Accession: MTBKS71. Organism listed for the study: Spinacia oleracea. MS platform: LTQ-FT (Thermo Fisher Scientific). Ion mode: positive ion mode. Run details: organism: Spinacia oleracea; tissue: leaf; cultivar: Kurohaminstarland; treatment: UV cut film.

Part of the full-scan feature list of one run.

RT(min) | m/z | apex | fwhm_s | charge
26.94 | 632.789 | 2.1e4 | 9 | 2
26.94 | 957.472 | 2.0e4 | 9 | 1
26.94 | 680.768 | 1.6e4 | 9 | 2
26.94 | 541.281 | 1.4e4 | 38 | -
26.94 | 962.472 | 1.4e4 | 7 | 3
26.94 | 236.183 | 1.4e4 | 14 | -
26.94 | 826.432 | 1.1e4 | 20 | -
26.94 | 1443.710 | 1.0e4 | 9 | -
26.94 | 661.360 | 1.0e4 | 12 | -
26.97 | 350.117 | 2.2e4 | 11 | -
26.97 | 266.233 | 7.8e3 | 8 | -
27.01 | 653.136 | 2.9e4 | 8 | 1
27.01 | 236.184 | 2.3e4 | 22 | -
27.01 | 691.063 | 1.8e4 | 11 | -
27.01 | 552.854 | 1.3e4 | 13 | -
27.01 | 609.146 | 1.3e4 | 8 | -
27.01 | 394.897 | 1.2e4 | 8 | -
27.01 | 425.274 | 1.1e4 | 13 | -
27.01 | 502.598 | 9.5e3 | 6 | -
27.01 | 368.571 | 8.1e3 | 11 | -
27.07 | 552.843 | 1.4e4 | 15 | -
27.07 | 971.489 | 1.2e4 | 7 | -
27.10 | 825.428 | 2.4e4 | 18 | -
27.10 | 614.253 | 1.9e4 | 13 | -
27.10 | 552.829 | 1.8e4 | 29 | -
27.10 | 789.749 | 1.6e4 | 15 | -
27.10 | 1151.545 | 1.6e4 | 7 | -
27.10 | 987.483 | 1.5e4 | 13 | -
27.10 | 1189.708 | 1.4e4 | 7 | -
27.10 | 1133.481 | 7.9e3 | 16 | 1
27.14 | 236.184 | 2.3e4 | 15 | -
27.14 | 1139.656 | 1.4e4 | 17 | -
27.14 | 1252.600 | 1.4e4 | 7 | -
27.14 | 823.342 | 1.0e4 | 7 | -
27.14 | 368.565 | 7.5e3 | 17 | -
27.17 | 350.117 | 2.6e4 | 31 | -
27.20 | 394.875 | 9.4e3 | 27 | -
27.20 | 1102.856 | 7.6e3 | 11 | 2
27.23 | 1103.107 | 1.6e4 | 11 | 2
27.23 | 502.565 | 1.3e4 | 37 | -
27.23 | 394.871 | 1.2e4 | 13 | -
27.23 | 368.549 | 9.0e3 | 18 | -
27.26 | 616.291 | 1.6e4 | 9 | -
27.26 | 1368.118 | 1.6e4 | 8 | -
27.26 | 789.733 | 1.5e4 | 13 | -
27.26 | 425.255 | 1.2e4 | 15 | -
27.26 | 382.030 | 8.0e3 | 67 | -
27.29 | 921.340 | 1.2e4 | 13 | -
27.29 | 1105.598 | 1.1e4 | 9 | -
27.29 | 308.001 | 1.0e4 | 33 | -
27.29 | 934.783 | 9.0e3 | 17 | 2
27.29 | 345.511 | 7.5e3 | 11 | -
27.29 | 936.288 | 7.5e3 | 7 | -
27.29 | 266.233 | 7.4e3 | 27 | -
27.32 | 691.006 | 1.9e4 | 7 | -
27.32 | 614.230 | 1.9e4 | 7 | -
27.32 | 552.809 | 1.7e4 | 9 | -
27.32 | 425.242 | 1.3e4 | 17 | -
27.32 | 394.867 | 1.3e4 | 7 | -
27.32 | 502.555 | 1.2e4 | 7 | -
27.32 | 460.677 | 1.2e4 | 7 | -
27.35 | 1123.682 | 2.3e4 | 18 | -
27.35 | 469.354 | 1.7e4 | 30 | -
27.38 | 1088.247 | 2.2e4 | 14 | -
27.38 | 551.140 | 1.3e4 | 7 | -
27.38 | 359.732 | 7.7e3 | 11 | -
27.41 | 1103.531 | 2.8e4 | 9 | 1
27.41 | 825.429 | 2.7e4 | 7 | 1
27.41 | 1252.600 | 2.5e4 | 9 | 1
27.41 | 816.058 | 2.2e4 | 9 | -
27.41 | 957.471 | 2.0e4 | 7 | -
27.41 | 933.210 | 1.8e4 | 9 | -
27.41 | 1253.576 | 1.7e4 | 9 | -
27.41 | 381.036 | 1.1e4 | 34 | -
27.41 | 1108.864 | 1.0e4 | 7 | -
27.41 | 932.067 | 9.9e3 | 16 | -
27.41 | 1109.149 | 8.0e3 | 14 | -
27.44 | 932.211 | 2.8e4 | 19 | 1
27.44 | 933.070 | 2.2e4 | 16 | -
27.44 | 614.253 | 1.6e4 | 9 | -
27.44 | 789.750 | 1.4e4 | 14 | -
27.44 | 460.701 | 1.2e4 | 17 | -
27.44 | 502.572 | 1.0e4 | 11 | -
27.44 | 539.601 | 8.4e3 | 16 | -
27.44 | 939.490 | 7.6e3 | 16 | -
27.44 | 815.809 | 7.6e3 | 12 | 2
27.47 | 1087.411 | 2.0e4 | 14 | 3
27.47 | 552.847 | 1.2e4 | 14 | -
27.50 | 825.393 | 1.5e4 | 12 | 1
27.53 | 260.546 | 2.4e4 | 5 | -
27.53 | 691.044 | 2.2e4 | 17 | -
27.53 | 236.184 | 2.0e4 | 8 | -
27.53 | 552.839 | 1.8e4 | 17 | -
27.53 | 394.890 | 1.5e4 | 14 | -
27.53 | 502.583 | 1.3e4 | 12 | -
27.53 | 425.263 | 1.2e4 | 16 | -
27.53 | 173.700 | 1.2e4 | 12 | -
27.53 | 308.001 | 1.1e4 | 17 | -
27.53 | 368.564 | 1.0e4 | 14 | -
27.56 | 614.281 | 2.0e4 | 12 | -
27.59 | 1070.459 | 1.5e4 | 14 | 2
27.59 | 236.183 | 1.3e4 | 8 | -
27.59 | 1007.084 | 1.0e4 | 12 | -
27.61 | 260.550 | 2.7e4 | 10 | 2
27.61 | 425.277 | 2.1e4 | 15 | -
27.61 | 394.899 | 2.1e4 | 15 | -
27.61 | 520.588 | 1.9e4 | 10 | -
27.61 | 1382.082 | 1.6e4 | 28 | -
27.61 | 368.573 | 1.5e4 | 17 | -
27.61 | 261.048 | 1.2e4 | 10 | -
27.61 | 1006.936 | 8.2e3 | 13 | -
27.61 | 173.697 | 8.1e3 | 10 | -
27.64 | 691.064 | 3.0e4 | 26 | -
27.64 | 614.282 | 2.9e4 | 19 | -
27.64 | 552.856 | 2.4e4 | 17 | -
27.64 | 1129.371 | 2.3e4 | 14 | 1
27.64 | 789.784 | 2.3e4 | 17 | -
27.64 | 350.117 | 2.1e4 | 8 | -
27.64 | 502.598 | 2.0e4 | 15 | -
27.64 | 691.083 | 1.8e4 | 17 | -
27.64 | 460.714 | 1.7e4 | 19 | -
27.64 | 921.408 | 1.6e4 | 21 | -
27.64 | 394.903 | 1.6e4 | 12 | -
27.64 | 1105.680 | 1.6e4 | 26 | -
27.64 | 368.576 | 1.2e4 | 10 | -
27.64 | 345.539 | 9.5e3 | 24 | -
27.64 | 1071.463 | 9.3e3 | 15 | -
27.64 | 345.060 | 8.1e3 | 8 | -
27.70 | 236.184 | 2.4e4 | 9 | -
27.70 | 614.300 | 1.9e4 | 7 | -
27.70 | 552.870 | 1.7e4 | 15 | -
27.70 | 502.609 | 1.5e4 | 15 | -
27.70 | 425.286 | 1.3e4 | 12 | -
27.70 | 809.397 | 1.1e4 | 23 | -
27.70 | 378.030 | 7.9e3 | 21 | -
27.73 | 1233.559 | 1.2e4 | 11 | 1
27.73 | 839.407 | 8.4e3 | 7 | -
27.76 | 957.472 | 3.1e4 | 15 | 1
27.76 | 1120.557 | 2.7e4 | 7 | -
27.76 | 425.273 | 1.4e4 | 10 | -
27.76 | 309.998 | 1.0e4 | 14 | -
27.78 | 691.054 | 1.6e4 | 16 | -
27.78 | 394.894 | 1.2e4 | 13 | -
27.78 | 667.152 | 9.2e3 | 9 | -
27.82 | 503.338 | 2.8e4 | 11 | 1
27.82 | 614.289 | 1.3e4 | 15 | -
27.82 | 378.030 | 8.1e3 | 8 | -
27.82 | 541.615 | 7.7e3 | 24 | -
27.85 | 1089.514 | 2.5e4 | 10 | 1
27.85 | 825.429 | 1.8e4 | 10 | -
27.85 | 617.784 | 1.6e4 | 8 | 2
27.85 | 661.359 | 1.3e4 | 13 | -
27.85 | 308.001 | 1.2e4 | 17 | -
27.85 | 813.419 | 1.2e4 | 13 | -
27.85 | 411.873 | 9.8e3 | 8 | -
27.85 | 460.702 | 9.3e3 | 15 | -
27.88 | 789.753 | 1.7e4 | 15 | -
27.88 | 425.263 | 9.5e3 | 15 | -
27.88 | 1428.200 | 8.8e3 | 8 | -
27.92 | 616.291 | 2.4e4 | 7 | -
27.92 | 691.038 | 2.1e4 | 12 | -
27.92 | 614.258 | 2.1e4 | 12 | -
27.92 | 552.833 | 1.9e4 | 12 | -
27.92 | 541.282 | 1.8e4 | 48 | -
27.92 | 502.576 | 1.5e4 | 15 | -
27.92 | 394.884 | 1.5e4 | 10 | -
27.92 | 460.696 | 1.4e4 | 11 | -
27.92 | 921.374 | 1.1e4 | 9 | -
27.92 | 368.558 | 1.1e4 | 11 | -
27.92 | 382.030 | 7.5e3 | 28 | -
27.95 | 394.878 | 8.4e3 | 15 | -
27.98 | 998.256 | 1.2e4 | 7 | 3
28.03 | 600.296 | 2.9e4 | 13 | 1
28.03 | 614.283 | 2.1e4 | 9 | -
28.03 | 691.070 | 2.0e4 | 7 | -
28.03 | 552.858 | 1.7e4 | 13 | -
28.03 | 502.600 | 1.3e4 | 24 | -
28.03 | 460.717 | 1.2e4 | 11 | -
28.03 | 308.001 | 1.1e4 | 11 | -
28.07 | 971.487 | 2.5e4 | 9 | 1
28.07 | 861.510 | 1.7e4 | 11 | 1
28.07 | 957.471 | 1.6e4 | 9 | -
28.07 | 552.849 | 1.4e4 | 16 | -
28.07 | 661.360 | 1.3e4 | 7 | -
28.07 | 610.212 | 9.1e3 | 33 | -
28.07 | 249.206 | 9.0e3 | 9 | -
28.07 | 378.030 | 8.0e3 | 37 | -
28.10 | 789.782 | 1.6e4 | 13 | -
28.10 | 921.410 | 1.0e4 | 13 | -
28.16 | 236.184 | 2.2e4 | 11 | -
28.16 | 913.479 | 1.6e4 | 11 | 1
28.16 | 308.001 | 1.2e4 | 7 | -
28.16 | 812.421 | 1.0e4 | 22 | -
28.16 | 781.438 | 9.6e3 | 9 | -
28.16 | 455.353 | 8.8e3 | 7 | -
28.19 | 469.354 | 1.7e4 | 35 | 1
28.19 | 614.264 | 1.6e4 | 24 | -
28.19 | 552.839 | 1.4e4 | 18 | -
28.19 | 1382.035 | 1.0e4 | 18 | -
28.19 | 1092.561 | 8.9e3 | 9 | -
28.19 | 649.396 | 7.5e3 | 13 | 1
28.22 | 350.117 | 2.6e4 | 57 | -
28.22 | 1307.594 | 2.5e4 | 7 | 1
28.22 | 541.616 | 9.7e3 | 29 | -
28.25 | 691.031 | 1.9e4 | 30 | -
28.25 | 394.877 | 8.7e3 | 11 | -
28.28 | 691.017 | 1.7e4 | 5 | -
28.28 | 614.240 | 1.5e4 | 11 | -
28.28 | 552.818 | 1.4e4 | 7 | -
28.28 | 789.729 | 1.3e4 | 10 | -
28.28 | 266.233 | 7.6e3 | 16 | -
28.31 | 1139.656 | 1.8e4 | 22 | 1
28.34 | 552.830 | 1.4e4 | 17 | -
28.34 | 921.376 | 1.1e4 | 16 | -
28.34 | 502.573 | 1.1e4 | 24 | -
28.34 | 368.556 | 7.4e3 | 29 | -
28.37 | 541.282 | 2.1e4 | 48 | -
28.37 | 1105.642 | 1.1e4 | 16 | -
28.37 | 425.255 | 9.3e3 | 32 | -
28.37 | 382.030 | 7.5e3 | 80 | -
28.40 | 236.184 | 1.9e4 | 11 | -
28.40 | 394.890 | 1.4e4 | 10 | -
28.42 | 1009.191 | 2.2e4 | 6 | -
28.42 | 394.881 | 1.1e4 | 23 | -
28.42 | 1113.374 | 1.1e4 | 8 | 1
28.42 | 839.372 | 1.1e4 | 15 | 1
28.42 | 252.549 | 9.8e3 | 6 | -
28.45 | 810.456 | 8.5e3 | 18 | 2
28.47 | 691.057 | 2.5e4 | 8 | -
28.47 | 614.272 | 2.4e4 | 5 | -
28.47 | 552.846 | 2.1e4 | 13 | -
28.47 | 394.895 | 1.8e4 | 11 | -
28.47 | 425.270 | 1.5e4 | 8 | -
28.47 | 921.397 | 1.3e4 | 10 | -
28.47 | 368.568 | 1.0e4 | 8 | -
28.47 | 1249.590 | 8.1e3 | 8 | -
28.47 | 345.531 | 7.9e3 | 23 | -
28.50 | 823.377 | 2.4e4 | 19 | 1
28.50 | 1077.467 | 1.6e4 | 13 | 1
28.50 | 502.591 | 1.3e4 | 13 | -
28.50 | 460.705 | 1.2e4 | 17 | -
28.50 | 810.624 | 1.0e4 | 16 | 3
28.53 | 789.733 | 2.4e4 | 12 | -
28.53 | 267.558 | 2.4e4 | 10 | 2
28.53 | 236.184 | 2.3e4 | 25 | -
28.53 | 394.872 | 2.0e4 | 15 | -
28.53 | 534.603 | 1.9e4 | 9 | -
28.53 | 460.681 | 1.9e4 | 16 | -
28.53 | 502.560 | 1.9e4 | 13 | -
28.53 | 368.548 | 1.5e4 | 8 | -
28.53 | 359.077 | 1.1e4 | 9 | -
28.56 | 691.034 | 1.8e4 | 10 | -
28.56 | 810.791 | 1.0e4 | 12 | -
28.56 | 1345.022 | 9.4e3 | 7 | -
28.59 | 614.233 | 1.7e4 | 7 | -
28.59 | 1077.969 | 1.5e4 | 16 | -
28.59 | 1105.604 | 1.5e4 | 12 | -
28.59 | 394.865 | 1.1e4 | 7 | -
28.59 | 460.674 | 8.7e3 | 13 | -
28.59 | 425.239 | 8.1e3 | 12 | -
28.61 | 469.354 | 1.3e4 | 8 | -
28.61 | 593.115 | 1.3e4 | 8 | -
28.61 | 612.210 | 1.0e4 | 27 | -
28.64 | 847.141 | 9.5e3 | 6 | -
28.67 | 614.259 | 1.9e4 | 38 | -
28.67 | 552.833 | 1.6e4 | 29 | -
28.67 | 1382.028 | 1.1e4 | 17 | -
28.69 | 691.039 | 1.8e4 | 26 | -
28.69 | 789.757 | 1.5e4 | 35 | -
28.69 | 308.001 | 1.2e4 | 32 | -
28.69 | 309.998 | 1.1e4 | 20 | -
28.72 | 691.063 | 2.0e4 | 12 | -
28.72 | 809.397 | 1.1e4 | 17 | -
28.78 | 236.184 | 2.2e4 | 16 | -
28.78 | 614.253 | 1.7e4 | 44 | -
28.78 | 425.259 | 1.1e4 | 62 | -
28.78 | 368.559 | 9.2e3 | 25 | -
28.78 | 1160.843 | 7.5e3 | 10 | -
28.80 | 971.452 | 1.3e4 | 24 | 1
28.80 | 1008.907 | 1.1e4 | 9 | 3
28.83 | 308.001 | 1.3e4 | 21 | -
28.86 | 1201.690 | 1.0e4 | 7 | -
28.92 | 394.886 | 1.3e4 | 16 | -
28.92 | 368.561 | 8.5e3 | 14 | -
28.98 | 1426.654 | 1.2e4 | 7 | 1
28.98 | 1277.584 | 9.6e3 | 9 | 1
28.98 | 425.270 | 9.5e3 | 14 | -
28.98 | 359.738 | 7.8e3 | 84 | -
28.98 | 1042.728 | 7.6e3 | 11 | 3
28.98 | 269.800 | 7.4e3 | 54 | -
29.01 | 692.967 | 1.8e4 | 14 | -
29.01 | 692.680 | 1.8e4 | 18 | -
29.01 | 614.277 | 1.7e4 | 7 | -
29.01 | 1043.229 | 9.3e3 | 9 | -
29.01 | 810.626 | 8.4e3 | 22 | -
29.01 | 979.147 | 7.6e3 | 20 | -
29.04 | 808.962 | 2.3e4 | 13 | -
29.04 | 691.017 | 1.8e4 | 7 | -
29.04 | 614.239 | 1.6e4 | 14 | -
29.04 | 807.763 | 1.2e4 | 14 | 3
29.04 | 502.564 | 1.0e4 | 14 | -
29.04 | 921.343 | 9.9e3 | 18 | -
29.04 | 692.393 | 9.7e3 | 9 | -
29.04 | 394.875 | 9.4e3 | 14 | -
29.04 | 378.030 | 8.7e3 | 13 | -
29.04 | 539.601 | 8.6e3 | 82 | -
29.04 | 266.233 | 8.0e3 | 29 | -
29.07 | 541.282 | 2.2e4 | 33 | -
29.07 | 692.537 | 2.0e4 | 16 | -
29.07 | 552.826 | 1.5e4 | 18 | -
29.07 | 789.737 | 1.5e4 | 9 | -
29.07 | 807.931 | 1.5e4 | 22 | 3
29.07 | 394.880 | 1.2e4 | 11 | -
29.07 | 1211.435 | 1.2e4 | 22 | 2
29.07 | 539.595 | 9.3e3 | 18 | -
29.07 | 816.122 | 8.9e3 | 15 | 3
29.07 | 269.802 | 8.8e3 | 47 | -
29.07 | 810.459 | 8.3e3 | 16 | 2
29.07 | 425.249 | 8.1e3 | 23 | -
29.07 | 359.731 | 7.8e3 | 50 | -
29.07 | 460.685 | 7.4e3 | 14 | -
29.07 | 215.842 | 7.4e3 | 37 | -
29.10 | 692.823 | 2.1e4 | 16 | -
29.10 | 693.110 | 1.6e4 | 9 | -
29.10 | 1211.185 | 9.9e3 | 16 | 2
29.10 | 359.734 | 8.7e3 | 81 | -
29.10 | 403.978 | 8.6e3 | 16 | -
29.10 | 404.061 | 8.3e3 | 13 | -
29.10 | 815.788 | 7.8e3 | 18 | 3
29.13 | 816.292 | 1.2e4 | 11 | -
29.13 | 789.722 | 1.1e4 | 15 | -
29.13 | 552.808 | 1.0e4 | 14 | -
29.13 | 502.576 | 7.9e3 | 9 | -
29.13 | 693.254 | 7.7e3 | 15 | -
29.16 | 1382.045 | 1.3e4 | 29 | -
29.16 | 308.001 | 1.2e4 | 16 | -
29.16 | 1013.971 | 7.7e3 | 25 | -
29.16 | 810.791 | 7.5e3 | 29 | 2
29.19 | 541.282 | 2.3e4 | 38 | -
29.19 | 1012.571 | 1.5e4 | 16 | -
29.19 | 381.036 | 1.2e4 | 157 | -
29.23 | 1013.571 | 2.7e4 | 16 | -
29.23 | 350.117 | 2.7e4 | 16 | -
29.23 | 691.065 | 2.1e4 | 11 | -
29.23 | 723.838 | 1.5e4 | 13 | -
29.23 | 723.982 | 1.2e4 | 22 | -
29.23 | 425.277 | 1.2e4 | 7 | -
29.23 | 852.474 | 1.2e4 | 11 | -
29.23 | 781.440 | 8.0e3 | 7 | -
29.23 | 521.093 | 7.8e3 | 18 | -
29.25 | 691.048 | 2.2e4 | 34 | -
29.25 | 394.890 | 1.6e4 | 11 | -
29.25 | 789.766 | 1.6e4 | 13 | -
29.25 | 551.353 | 1.5e4 | 167 | -
29.25 | 460.703 | 1.5e4 | 16 | -
29.25 | 502.585 | 1.4e4 | 20 | -
29.25 | 425.265 | 1.3e4 | 18 | -
29.25 | 368.564 | 1.1e4 | 20 | -
29.25 | 1277.584 | 1.0e4 | 9 | 1
29.25 | 378.030 | 8.6e3 | 7 | -
29.25 | 1020.899 | 8.2e3 | 11 | -
29.28 | 897.488 | 1.8e4 | 9 | 1
29.28 | 552.842 | 1.7e4 | 36 | -
29.28 | 1076.567 | 1.6e4 | 9 | 1
29.28 | 439.358 | 1.2e4 | 9 | -
29.28 | 1021.065 | 8.8e3 | 7 | -
29.28 | 765.444 | 7.5e3 | 9 | -
29.31 | 1105.680 | 1.0e4 | 13 | -
29.34 | 614.278 | 1.8e4 | 9 | -
29.34 | 552.853 | 1.7e4 | 13 | -
29.34 | 394.897 | 1.4e4 | 11 | -
29.34 | 425.273 | 1.3e4 | 9 | -
29.34 | 502.595 | 1.2e4 | 12 | -
29.34 | 460.714 | 1.2e4 | 16 | -
29.34 | 724.125 | 9.5e3 | 22 | -
29.34 | 378.030 | 7.6e3 | 15 | -
29.37 | 368.555 | 7.8e3 | 40 | -
29.40 | 350.117 | 2.4e4 | 7 | -
29.40 | 614.248 | 1.6e4 | 20 | -
29.40 | 552.829 | 1.5e4 | 31 | -
29.40 | 789.739 | 1.4e4 | 22 | -
29.40 | 394.877 | 1.1e4 | 27 | -
29.40 | 502.571 | 1.1e4 | 20 | -
29.40 | 425.255 | 1.1e4 | 25 | -
29.43 | 611.288 | 2.3e4 | 557 | -
29.43 | 691.024 | 1.7e4 | 25 | -
29.43 | 552.845 | 7.7e3 | 15 | -
29.46 | 839.408 | 9.4e3 | 9 | -
29.50 | 1133.666 | 1.0e4 | 11 | 3
29.53 | 607.131 | 2.3e4 | 9 | 1
29.53 | 394.882 | 1.0e4 | 24 | -
29.53 | 502.564 | 8.5e3 | 16 | -
29.53 | 460.696 | 7.8e3 | 11 | -
29.56 | 350.117 | 2.5e4 | 20 | -
29.56 | 844.144 | 1.4e4 | 13 | -
29.56 | 425.250 | 8.6e3 | 9 | -
29.56 | 304.640 | 8.6e3 | 90 | 2
29.56 | 460.686 | 7.9e3 | 11 | -
29.56 | 382.030 | 7.5e3 | 50 | -
29.71 | 691.058 | 1.0e4 | 11 | -
